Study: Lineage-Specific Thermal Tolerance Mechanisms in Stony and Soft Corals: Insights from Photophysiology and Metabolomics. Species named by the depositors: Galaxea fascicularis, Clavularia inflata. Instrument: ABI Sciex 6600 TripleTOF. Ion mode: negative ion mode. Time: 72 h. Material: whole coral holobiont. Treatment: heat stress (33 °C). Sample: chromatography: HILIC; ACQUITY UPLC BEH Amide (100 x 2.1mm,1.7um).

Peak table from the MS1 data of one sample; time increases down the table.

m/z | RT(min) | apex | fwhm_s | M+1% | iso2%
428.090 | 5.01 | 5.4e5 | 6 | 38 | -
368.081 | 5.01 | 5.3e5 | 5 | - | -
667.140 | 5.02 | 4.0e6 | 3 | 27 | -
75.009 | 5.02 | 3.8e6 | 3 | - | -
74.025 | 5.02 | 1.3e6 | 13 | - | -
243.992 | 5.02 | 1.2e6 | 8 | - | -
185.058 | 5.02 | 6.9e5 | 18 | - | -
126.020 | 5.02 | 6.0e5 | 28 | - | -
269.063 | 5.02 | 5.7e5 | 5 | - | -
371.131 | 5.02 | 5.1e5 | 7 | - | -
294.120 | 5.03 | 8.3e6 | 3 | 11 | -
482.169 | 5.03 | 1.1e6 | 3 | - | -
179.056 | 5.03 | 9.3e5 | 9 | - | -
192.071 | 5.03 | 8.8e5 | 9 | - | -
486.194 | 5.03 | 5.8e5 | 3 | - | -
188.021 | 5.03 | 5.0e5 | 72 | - | -
253.093 | 5.04 | 8.5e6 | 4 | 10 | -
197.808 | 5.04 | 4.2e6 | 3 | - | -
195.811 | 5.04 | 3.1e6 | 2 | - | -
441.142 | 5.04 | 2.8e6 | 4 | - | -
330.096 | 5.04 | 2.6e6 | 4 | - | -
199.805 | 5.04 | 2.0e6 | 3 | - | -
113.024 | 5.04 | 1.4e6 | 13 | - | -
357.115 | 5.04 | 1.3e6 | 3 | - | -
116.072 | 5.04 | 1.1e6 | 10 | - | -
332.093 | 5.04 | 1.0e6 | 3 | - | -
313.114 | 5.04 | 9.3e5 | 5 | - | -
440.146 | 5.04 | 8.2e5 | 3 | - | -
215.033 | 5.05 | 2.8e6 | 5 | - | -
145.014 | 5.05 | 2.5e6 | 5 | - | -
289.070 | 5.05 | 1.3e6 | 3 | - | -
278.981 | 5.05 | 8.5e5 | 5 | - | -
217.030 | 5.05 | 8.2e5 | 5 | - | -
258.029 | 5.05 | 5.4e5 | 6 | - | -
301.177 | 5.06 | 1.7e6 | 3 | - | -
227.140 | 5.06 | 7.7e5 | 3 | - | -
134.895 | 5.06 | 5.6e5 | 9 | - | -
162.041 | 5.09 | 2.0e6 | 3 | - | -
133.992 | 5.09 | 8.1e5 | 3 | - | -
177.982 | 5.09 | 6.3e5 | 3 | - | -
